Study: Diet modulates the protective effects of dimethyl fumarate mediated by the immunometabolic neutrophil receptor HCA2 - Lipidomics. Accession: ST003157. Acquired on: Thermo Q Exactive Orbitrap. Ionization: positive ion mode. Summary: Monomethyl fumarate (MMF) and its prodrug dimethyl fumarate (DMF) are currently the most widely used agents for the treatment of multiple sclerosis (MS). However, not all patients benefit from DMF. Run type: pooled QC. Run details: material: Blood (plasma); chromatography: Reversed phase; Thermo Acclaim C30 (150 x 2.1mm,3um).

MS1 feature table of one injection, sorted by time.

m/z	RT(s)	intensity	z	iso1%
510.451	330	4.5e5	1	27
1013.655	330	4.3e5	2	128
914.092	330	4.3e5	-	-
935.853	330	4.3e5	-	-
924.847	330	4.2e5	2	104
866.569	330	4.1e5	-	-
888.584	330	4.1e5	-	-
833.048	330	4.0e5	-	-
913.840	330	4.0e5	-	-
959.628	330	3.9e5	-	-
948.622	330	3.9e5	-	-
855.061	330	3.8e5	-	-
790.559	330	3.5e5	-	-
903.085	330	3.3e5	2	137
1025.667	330	3.1e5	-	-
902.833	330	3.1e5	2	116
877.829	330	2.9e5	-	-
1030.670	330	2.6e5	3	139
496.375	330	2.2e5	-	-
1012.649	330	2.1e5	-	-
980.634	332	6.6e5	2	116
590.454	332	4.3e5	1	35
1015.996	332	2.8e5	3	136
892.330	332	2.8e5	-	-
821.789	332	2.5e5	-	-
484.435	334	3.0e5	-	-
1060.358	334	2.1e5	-	-
1233.730	335	3.0e5	-	-
891.575	335	2.3e5	-	-
1228.460	335	2.3e5	-	-
684.562	337	1.2e6	1	42
959.125	337	8.7e5	-	-
948.119	337	7.0e5	1	18
914.848	337	4.4e5	2	64
904.094	337	3.8e5	-	-
1001.320	337	2.8e5	3	179
788.769	337	2.3e5	-	-
937.113	339	6.9e5	-	-
925.855	339	5.7e5	1	29
986.645	339	3.9e5	3	139
881.072	339	2.8e5	-	-
932.609	339	2.4e5	-	-
1169.423	339	2.2e5	1	82
640.536	341	1.1e6	-	-
774.564	341	1.0e6	1	52
651.384	341	9.1e5	-	-
624.447	341	7.5e5	-	-
441.297	341	7.1e5	1	36
926.106	341	5.6e5	-	-
853.643	341	4.3e5	1	61
892.583	341	3.9e5	2	86
881.324	341	2.6e5	-	-
1140.409	341	2.5e5	-	-
957.626	344	5.8e5	-	-
915.100	344	5.5e5	-	-
789.022	344	4.8e5	-	-
971.970	344	4.0e5	3	134
844.055	344	4.0e5	-	-
937.616	344	2.8e5	-	-
891.827	344	2.8e5	-	-
1228.795	344	2.7e5	-	-
1243.471	344	2.1e5	-	-
669.494	346	1.1e7	1	38
755.561	346	4.2e6	1	49
782.497	346	3.3e6	1	49
760.516	346	3.1e6	1	45
480.278	346	1.7e6	-	-
738.534	346	1.2e6	1	48
498.288	346	1.1e6	-	-
850.484	346	1.0e6	1	57
918.472	346	7.0e5	1	59
462.267	346	5.3e5	-	-
610.421	346	5.0e5	-	-
737.481	346	4.8e5	-	-
855.815	346	4.8e5	2	81
750.508	346	4.3e5	-	-
927.944	346	3.5e5	-	-
888.835	346	3.3e5	2	70
910.344	346	2.8e5	2	89
1155.084	346	2.6e5	3	126
1198.774	346	2.4e5	3	142
672.457	347	1.2e7	1	35
776.580	347	1.3e6	1	46
596.510	347	7.7e5	-	-
820.548	347	6.9e5	1	48
740.445	347	6.0e5	1	37
796.548	347	6.0e5	1	50
780.553	347	5.2e5	-	-
903.842	347	4.9e5	-	-
877.576	347	4.8e5	1	58
892.836	347	4.7e5	-	-
913.599	347	4.5e5	-	-
818.589	347	3.9e5	1	57
838.559	347	3.8e5	1	54
866.067	347	3.7e5	-	-
840.575	347	3.3e5	-	-
870.066	347	3.1e5	2	119
899.338	347	2.8e5	1	76
904.346	347	2.5e5	-	-
1170.094	347	2.5e5	-	-
1214.120	347	2.5e5	-	-
887.574	347	2.2e5	-	-
606.449	350	6.8e6	1	34
338.341	350	4.6e6	-	-
695.510	350	3.7e6	1	41
628.431	350	2.4e6	1	40
798.563	350	1.5e6	1	47
360.323	350	1.3e6	-	-
772.548	350	8.9e5	1	43
844.556	350	7.2e5	1	61
816.575	350	5.6e5	1	50
651.403	350	5.1e5	-	-
877.325	350	5.0e5	1	49
926.358	350	4.4e5	-	-
866.319	350	4.3e5	2	85
957.294	350	3.7e5	-	-
613.384	350	3.7e5	-	-
942.619	350	3.6e5	3	184
845.061	350	3.6e5	2	123
1184.099	350	3.4e5	3	119
881.829	350	3.3e5	-	-
867.075	350	3.3e5	2	93
834.559	350	3.2e5	-	-
926.608	350	3.1e5	-	-
842.590	350	3.0e5	-	-
870.317	350	2.9e5	2	67
1075.369	350	2.7e5	3	147
881.576	350	2.7e5	2	105
898.591	350	2.5e5	3	135
1169.759	350	2.4e5	-	-
880.821	350	2.4e5	-	-
921.600	350	2.4e5	-	-
744.996	350	2.3e5	-	-
878.080	350	2.1e5	2	129
673.527	353	5.3e6	1	41
552.483	353	6.6e5	-	-
822.042	353	5.0e5	2	127
928.278	353	4.6e5	-	-
844.809	353	4.4e5	2	68
794.532	353	3.5e5	-	-
856.068	353	3.2e5	2	121
859.563	353	2.5e5	2	105
1154.748	353	2.4e5	1	74
1081.706	353	2.4e5	-	-
309.278	353	2.3e5	-	-
883.917	353	2.2e5	3	150
602.415	356	2.8e6	1	35
665.496	356	7.3e5	-	-
811.537	356	7.2e5	-	-
698.473	356	6.7e5	1	37
833.551	356	5.8e5	2	69
543.342	356	2.5e5	-	-
1023.341	356	2.4e5	-	-
580.433	358	1.1e7	1	35
676.491	358	2.8e6	1	38
833.299	358	6.2e5	2	68
913.268	358	2.5e5	-	-
508.457	360	7.0e5	1	22
855.565	360	6.2e5	-	-
844.306	360	5.9e5	1	51
811.789	360	4.6e5	2	81
1008.667	360	2.2e5	-	-
726.507	362	1.8e6	1	43
822.293	362	6.3e5	2	70
789.274	362	5.7e5	1	57
789.524	362	5.6e5	2	66
1047.022	362	4.5e5	-	-
811.035	362	4.5e5	-	-
812.040	362	4.1e5	2	80
800.029	362	4.0e5	2	147
666.497	362	3.5e5	-	-
767.009	362	3.4e5	2	135
748.488	362	3.1e5	1	51
1062.372	362	2.9e5	-	-
1081.370	362	2.5e5	1	50
1370.779	362	2.2e5	1	62
823.569	363	3.7e5	-	-
1047.359	363	3.7e5	3	108
778.769	363	3.5e5	-	-
978.646	363	2.3e5	-	-
800.280	365	7.2e5	2	58
1016.668	365	7.0e5	3	179
811.286	365	6.3e5	1	59
1031.344	365	5.9e5	3	170
632.465	365	3.9e5	1	36
778.015	365	3.8e5	2	128
1060.694	365	3.5e5	3	141
1231.763	365	2.8e5	1	77
1062.706	365	2.4e5	-	-
1037.345	365	2.1e5	3	100
1001.993	367	8.8e5	3	162
1046.018	367	4.3e5	3	169
1008.331	367	2.6e5	1	36
1052.021	367	2.5e5	-	-
734.241	367	2.4e5	-	-
1066.695	367	2.1e5	-	-
780.554	368	1.0e6	1	45
767.261	368	5.5e5	2	56
756.254	368	4.2e5	2	54
789.775	368	3.9e5	1	42
